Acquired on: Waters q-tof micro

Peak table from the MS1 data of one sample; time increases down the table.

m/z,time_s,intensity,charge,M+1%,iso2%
734.706,254,1.8e3,-,-,-
913.588,254,1.5e3,-,-,-
733.284,254,2.0e3,2,54,-
678.544,255,9.0e3,-,-,-
758.370,255,1.5e3,-,-,-
837.619,255,4.7e3,-,-,-
765.037,255,1.6e3,-,-,-
729.593,255,4.6e3,1,41,-
743.576,255,3.2e3,-,-,-
760.389,255,5.6e3,-,-,-
679.545,255,4.3e3,-,-,-
759.381,255,2.8e3,2,123,-
752.525,255,2.3e3,-,-,-
500.482,256,4.6e3,-,-,-
551.504,256,8.0e3,1,37,-
793.585,256,6.7e3,1,34,-
759.823,256,1.9e3,2,72,-
339.290,256,1.8e3,-,-,-
819.605,256,1.6e3,-,-,-
741.551,256,1.8e3,-,-,-
769.579,256,1.6e3,-,-,-
630.554,256,6.1e3,1,19,-
889.581,256,5.5e3,-,-,-
558.485,256,3.8e3,-,-,-
796.521,256,5.8e3,1,60,13
718.548,256,2.1e3,-,-,-
501.485,256,1.8e3,-,-,-
759.492,256,1.8e3,-,-,-
771.516,257,8.3e3,1,47,-
732.466,257,2.9e3,-,-,-
776.559,257,1.6e3,-,-,-
907.610,257,1.6e3,1,40,-
757.555,257,4.2e3,-,-,-
794.603,257,1.5e3,-,-,-
768.566,257,4.9e3,-,-,-
858.598,257,3.0e3,-,-,-
813.550,257,1.5e3,-,-,-
733.486,257,1.4e3,-,-,-
1133.823,257,3.0e3,-,-,-
881.593,257,2.7e3,1,52,-
702.544,257,2.0e3,-,-,-
705.567,258,1.1e4,-,-,-
764.530,258,3.2e3,-,-,-
885.547,258,1.8e3,1,76,-
819.596,258,1.8e3,-,-,-
776.543,258,1.4e3,-,-,-
770.511,258,7.4e3,-,-,-
714.540,258,6.0e3,1,44,-
822.530,258,3.2e3,-,-,-
768.587,258,2.6e3,-,-,-
797.520,258,2.4e3,-,-,-
775.550,258,2.4e3,-,-,-
857.591,258,1.4e3,-,-,-
730.574,258,8.7e3,1,46,-
732.456,258,3.6e3,-,-,-
1133.320,258,2.5e3,1,91,23
1147.826,258,1.7e3,-,-,-
651.541,258,1.4e3,-,-,-
884.617,258,6.6e3,1,56,-
812.549,258,3.9e3,-,-,-
641.554,258,2.4e3,-,-,-
732.926,258,2.0e3,-,-,-
661.530,258,1.7e3,-,-,-
725.538,258,1.4e3,-,-,-
846.601,258,1.0e4,1,55,15
1146.323,258,2.2e3,1,86,-
848.536,258,1.8e3,-,-,-
830.557,258,1.5e3,-,-,-
798.590,259,2.8e3,-,-,-
733.203,259,3.9e3,-,-,-
817.603,259,3.2e3,-,-,-
763.572,259,2.1e3,-,-,-
1159.830,259,1.8e3,2,90,-
733.057,259,5.1e3,-,-,-
724.529,259,3.2e3,-,-,-
1146.826,259,2.7e3,-,-,-
737.561,259,2.5e3,-,-,-
789.547,259,1.4e3,-,-,-
640.584,259,4.0e3,-,-,-
598.488,259,3.8e3,-,-,-
342.245,259,1.5e3,-,-,-
777.547,260,2.0e3,-,-,-
710.512,260,1.0e4,1,45,11
759.084,260,9.5e3,-,-,-
759.230,260,6.9e3,-,-,-
736.517,260,5.0e3,-,-,-
615.534,260,4.9e3,1,55,-
737.532,260,3.9e3,-,-,-
760.391,260,2.9e3,-,-,-
759.874,260,2.1e3,-,-,-
759.822,260,1.7e3,-,-,-
1160.840,260,1.5e3,-,-,-
664.490,261,5.3e3,1,37,-
758.412,261,2.1e3,-,-,-
824.609,261,2.2e3,-,-,-
843.569,261,2.1e3,-,-,-
758.443,261,1.9e3,-,-,-
758.386,261,1.6e3,-,-,-
1172.843,261,1.5e3,-,-,-
745.551,261,2.6e3,-,-,-
